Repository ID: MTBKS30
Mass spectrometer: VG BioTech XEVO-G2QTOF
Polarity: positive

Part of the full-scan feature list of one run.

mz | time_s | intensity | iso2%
512.183 | 318 | 7.8e2 | -
513.214 | 318 | 3.7e2 | -
595.176 | 318 | 3.8e2 | -
495.181 | 318 | 3.4e2 | -
529.195 | 318 | 4.4e2 | -
594.149 | 318 | 7.4e2 | -
513.194 | 318 | 3.7e2 | -
573.144 | 318 | 6.0e2 | -
818.274 | 318 | 4.0e2 | -
747.131 | 318 | 5.8e2 | -
1217.354 | 318 | 5.7e2 | -
1140.373 | 318 | 5.4e2 | -
467.162 | 318 | 4.3e2 | -
530.213 | 318 | 3.6e2 | -
1217.304 | 319 | 8.0e2 | -
163.038 | 319 | 3.4e2 | -
529.211 | 319 | 7.3e2 | -
475.167 | 319 | 3.4e2 | -
510.193 | 319 | 8.3e2 | -
467.189 | 319 | 5.6e2 | -
1140.396 | 319 | 3.7e2 | -
1039.389 | 319 | 3.2e2 | -
1219.334 | 319 | 3.1e2 | -
495.181 | 319 | 3.5e2 | -
529.202 | 319 | 7.4e2 | -
475.175 | 319 | 5.2e2 | -
467.207 | 319 | 3.6e2 | -
632.176 | 319 | 3.1e2 | -
1120.363 | 319 | 5.0e2 | -
513.212 | 320 | 3.9e2 | -
1120.325 | 320 | 3.1e2 | -
630.270 | 320 | 7.7e2 | -
1139.340 | 320 | 4.5e2 | -
453.259 | 320 | 4.0e2 | -
737.350 | 321 | 6.8e2 | -
553.250 | 321 | 3.9e2 | -
747.143 | 321 | 3.8e2 | -
495.187 | 321 | 3.7e2 | -
163.037 | 321 | 3.1e2 | -
495.194 | 321 | 4.0e2 | -
583.228 | 321 | 3.9e2 | -
484.214 | 321 | 5.3e2 | -
467.198 | 321 | 3.5e2 | -
484.194 | 321 | 3.9e2 | -
650.196 | 321 | 5.7e2 | -
631.275 | 321 | 3.9e2 | -
363.107 | 321 | 4.5e2 | -
573.154 | 321 | 3.6e2 | -
453.267 | 321 | 4.1e2 | -
583.220 | 321 | 3.8e2 | -
630.281 | 322 | 6.0e2 | -
155.107 | 322 | 3.7e2 | -
737.347 | 322 | 5.3e2 | -
163.038 | 322 | 3.0e2 | -
169.086 | 322 | 5.5e2 | -
595.191 | 322 | 5.1e2 | -
553.222 | 322 | 4.2e2 | -
583.219 | 322 | 4.0e2 | -
593.145 | 323 | 4.6e2 | -
497.215 | 323 | 3.1e2 | -
494.176 | 323 | 3.0e2 | -
553.243 | 323 | 5.8e2 | -
512.197 | 323 | 6.0e2 | -
567.216 | 323 | 7.8e2 | -
613.199 | 323 | 6.8e2 | -
595.179 | 323 | 5.3e2 | -
130.967 | 323 | 3.2e2 | -
592.142 | 324 | 6.0e2 | -
568.213 | 324 | 3.3e2 | -
593.161 | 324 | 4.7e2 | -
130.963 | 324 | 3.8e2 | -
595.189 | 324 | 5.6e2 | -
503.200 | 325 | 4.0e2 | -
579.205 | 325 | 5.4e2 | -
580.199 | 325 | 3.3e2 | -
493.178 | 325 | 3.2e2 | -
503.211 | 325 | 3.8e2 | -
549.220 | 325 | 3.9e2 | -
547.202 | 325 | 3.4e2 | -
110.019 | 326 | 4.6e2 | -
169.977 | 326 | 3.1e2 | -
111.020 | 326 | 8.8e2 | -
112.018 | 326 | 5.0e2 | -
511.203 | 327 | 3.7e2 | -
579.168 | 327 | 3.1e2 | -
528.211 | 327 | 7.6e2 | -
499.234 | 327 | 3.1e2 | -
581.197 | 327 | 3.2e2 | -
466.262 | 327 | 5.4e2 | -
153.128 | 327 | 3.4e2 | -
639.193 | 327 | 3.2e2 | -
529.194 | 327 | 8.3e2 | -
765.126 | 327 | 3.6e2 | -
591.155 | 327 | 6.4e2 | -
491.172 | 327 | 3.6e2 | -
503.205 | 328 | 5.7e2 | -
1152.332 | 328 | 6.3e2 | -
499.183 | 328 | 3.5e2 | -
608.153 | 328 | 3.8e2 | -
530.203 | 328 | 3.3e2 | -
137.131 | 328 | 3.1e2 | -
763.126 | 328 | 3.8e2 | -
503.212 | 328 | 7.3e2 | -
583.218 | 328 | 5.0e2 | -
1250.297 | 328 | 4.6e2 | -
593.187 | 328 | 4.1e2 | -
1169.377 | 328 | 6.2e2 | -
583.225 | 328 | 4.5e2 | -
1169.324 | 328 | 3.5e2 | -
503.203 | 329 | 6.6e2 | -
1251.349 | 329 | 4.9e2 | -
511.191 | 329 | 7.7e2 | -
1251.284 | 329 | 5.8e2 | -
1171.352 | 329 | 4.9e2 | -
1133.319 | 329 | 4.1e2 | -
1252.319 | 329 | 3.7e2 | -
1154.331 | 329 | 3.5e2 | -
763.129 | 330 | 6.7e2 | -
1252.304 | 330 | 4.5e2 | -
1155.354 | 330 | 3.4e2 | -
667.191 | 330 | 8.3e2 | -
530.203 | 330 | 6.3e2 | -
1134.338 | 330 | 3.1e2 | -
763.139 | 330 | 7.0e2 | -
1054.387 | 330 | 8.0e2 | -
163.039 | 330 | 3.4e2 | -
1071.399 | 330 | 5.8e2 | -
1054.360 | 330 | 4.4e2 | -
511.182 | 330 | 6.8e2 | -
566.233 | 330 | 7.5e2 | -
586.235 | 331 | 6.0e2 | -
569.231 | 331 | 3.1e2 | -
1072.371 | 331 | 3.1e2 | -
1251.284 | 331 | 6.5e2 | -
1252.345 | 331 | 3.3e2 | -
1251.365 | 331 | 3.8e2 | -
530.196 | 331 | 3.6e2 | -
503.205 | 331 | 6.0e2 | -
511.197 | 331 | 5.6e2 | -
1291.343 | 331 | 4.2e2 | -
1071.379 | 331 | 6.3e2 | -
586.225 | 331 | 6.1e2 | -
1290.315 | 331 | 3.2e2 | -
531.196 | 331 | 3.1e2 | -
569.220 | 332 | 4.8e2 | -
1072.395 | 332 | 4.6e2 | -
628.155 | 332 | 3.6e2 | -
531.209 | 332 | 4.3e2 | -
765.133 | 332 | 3.8e2 | -
1054.406 | 332 | 3.8e2 | -
1154.329 | 332 | 4.1e2 | -
500.194 | 332 | 3.2e2 | -
628.164 | 332 | 4.6e2 | -
1153.378 | 332 | 5.5e2 | -
628.175 | 332 | 4.1e2 | -
163.038 | 332 | 3.8e2 | -
1053.367 | 332 | 8.7e2 | -
481.191 | 332 | 3.5e2 | -
569.211 | 333 | 3.5e2 | -
566.211 | 333 | 6.6e2 | -
530.204 | 333 | 4.2e2 | -
1133.343 | 333 | 3.4e2 | -
761.131 | 333 | 4.1e2 | -
568.205 | 333 | 4.5e2 | -
1169.382 | 333 | 6.9e2 | -
568.226 | 333 | 5.7e2 | -
1251.342 | 333 | 3.8e2 | -
579.192 | 334 | 7.1e2 | -
1071.384 | 334 | 4.4e2 | -
765.132 | 334 | 3.6e2 | -
531.198 | 334 | 3.8e2 | -
763.137 | 334 | 7.2e2 | -
1153.365 | 334 | 4.1e2 | -
609.142 | 335 | 3.3e2 | -
1152.315 | 335 | 4.2e2 | -
158.962 | 335 | 6.6e2 | -
567.214 | 335 | 3.3e2 | -
169.085 | 336 | 8.5e2 | -
511.182 | 336 | 4.2e2 | -
465.193 | 336 | 6.3e2 | -
583.223 | 336 | 5.5e2 | -
529.213 | 337 | 6.2e2 | -
627.177 | 337 | 4.8e2 | -
583.214 | 337 | 5.5e2 | -
579.171 | 337 | 3.9e2 | -
125.096 | 337 | 3.8e2 | -
511.195 | 337 | 5.8e2 | -
529.191 | 337 | 5.5e2 | -
565.209 | 337 | 7.7e2 | -
465.186 | 337 | 4.7e2 | -
158.959 | 337 | 8.3e2 | -
674.231 | 338 | 4.8e2 | -
625.173 | 338 | 7.8e2 | -
128.948 | 338 | 3.4e2 | -
580.194 | 338 | 4.3e2 | -
509.171 | 338 | 4.0e2 | -
589.261 | 339 | 5.7e2 | -
626.157 | 339 | 4.3e2 | -
589.272 | 339 | 6.0e2 | -
579.199 | 339 | 3.9e2 | -
